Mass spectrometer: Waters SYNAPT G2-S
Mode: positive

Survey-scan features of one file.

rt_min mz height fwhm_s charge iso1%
0.68 186.088 1.5e4 4 - -
0.68 196.061 1.3e4 6 1 11
0.68 191.046 1.3e4 4 - -
0.68 155.045 8.8e3 4 - -
0.69 146.093 1.0e5 3 - -
0.69 217.130 6.2e4 3 - -
0.69 130.087 3.3e4 4 1 6
0.69 217.155 1.9e4 6 - -
0.69 286.140 1.9e4 4 - -
0.69 121.040 9.3e3 3 - -
0.69 258.109 9.0e3 4 - -
0.71 158.118 1.4e6 4 1 7
0.71 139.051 2.1e5 4 1 5
0.71 204.123 9.2e4 4 1 8
0.71 282.120 7.0e4 3 - -
0.71 314.124 5.6e4 3 - -
0.71 150.078 5.3e4 3 - -
0.71 195.113 1.6e4 4 1 12
0.71 356.134 1.5e4 3 - -
0.71 188.103 1.5e4 4 - -
0.71 138.092 1.3e4 3 - -
0.71 333.140 1.1e4 6 1 16
0.71 121.065 1.1e4 3 - -
0.71 262.129 1.0e4 3 - -
0.71 169.036 9.3e3 3 - -
0.71 302.087 8.7e3 3 - -
0.71 156.066 7.8e3 3 - -
0.71 330.118 7.7e3 3 - -
0.71 145.050 7.5e3 4 - -
0.71 245.150 7.4e3 4 - -
0.73 123.056 1.1e5 3 - -
0.73 469.106 2.4e4 4 1 18
0.73 343.161 2.1e4 4 1 17
0.73 230.125 1.6e4 4 - -
0.73 283.140 1.4e4 4 - -
0.73 155.082 7.6e3 4 - -
0.75 259.129 5.4e4 4 1 11
0.75 301.151 4.9e4 4 1 13
0.75 228.098 3.6e4 4 - -
0.75 213.124 1.9e4 4 1 11
0.75 207.113 1.1e4 4 - -
0.75 166.098 1.0e4 4 - -
0.75 328.139 8.7e3 4 1 19
0.75 364.063 7.8e3 4 - -
0.76 169.061 5.8e4 4 1 7
0.76 345.093 3.3e4 4 1 14
0.76 342.155 2.2e4 4 - -
0.76 215.016 2.0e4 4 - -
0.76 190.119 1.4e4 6 - -
0.76 330.060 1.1e4 4 - -
0.76 383.049 9.6e3 4 1 16
0.76 152.035 8.9e3 4 - -
0.76 367.075 8.1e3 4 - -
0.78 255.134 8.6e4 3 - -
0.78 229.155 5.5e4 8 1 11
0.78 182.081 1.8e4 4 - -
0.78 126.092 1.4e4 5 - -
0.78 211.119 9.9e3 8 - -
0.78 126.055 7.5e3 11 - -
0.80 202.119 9.5e4 6 1 8
0.80 332.134 5.5e4 4 1 13
0.80 160.108 1.7e4 4 - -
0.80 340.063 1.4e4 5 - -
0.80 311.037 9.9e3 6 1 13
0.80 113.024 9.4e3 6 - -
0.80 159.077 7.9e3 5 - -
0.80 294.101 7.3e3 5 1 16
0.80 327.012 7.1e3 4 1 13
0.81 166.073 1.4e4 6 - -
0.81 152.057 9.0e3 8 - -
0.81 262.129 8.8e3 5 - -
0.84 301.151 1.3e4 5 - -
0.84 130.050 9.3e3 7 - -
0.84 184.108 9.0e3 6 - -
0.84 261.095 8.1e3 5 - -
0.84 212.053 8.1e3 9 - -
0.84 304.151 7.3e3 7 - -
0.86 314.123 8.0e3 7 1 27
0.88 344.134 1.8e4 3 1 18
0.88 238.093 1.7e4 4 - -
0.88 182.082 1.5e4 4 1 11
0.88 136.076 1.5e4 4 - -
0.88 168.102 1.3e4 3 - -
0.88 170.082 1.3e4 7 1 9
0.88 165.055 1.2e4 4 - -
0.88 384.151 1.2e4 4 1 17
0.88 123.045 9.2e3 4 - -
0.88 119.050 8.4e3 7 - -
0.88 151.076 8.2e3 3 - -
0.89 235.119 2.2e4 3 - -
0.89 200.103 1.2e4 4 - -
0.89 262.038 1.1e4 3 - -
0.89 216.033 7.7e3 3 - -
0.89 215.103 7.3e3 4 - -
0.91 271.141 9.1e5 3 1 10
0.91 353.135 4.2e4 4 - -
0.91 204.134 3.5e4 4 - -
0.91 229.130 1.9e4 3 - -
0.91 166.098 1.3e4 3 - -
0.91 253.129 1.3e4 3 - -
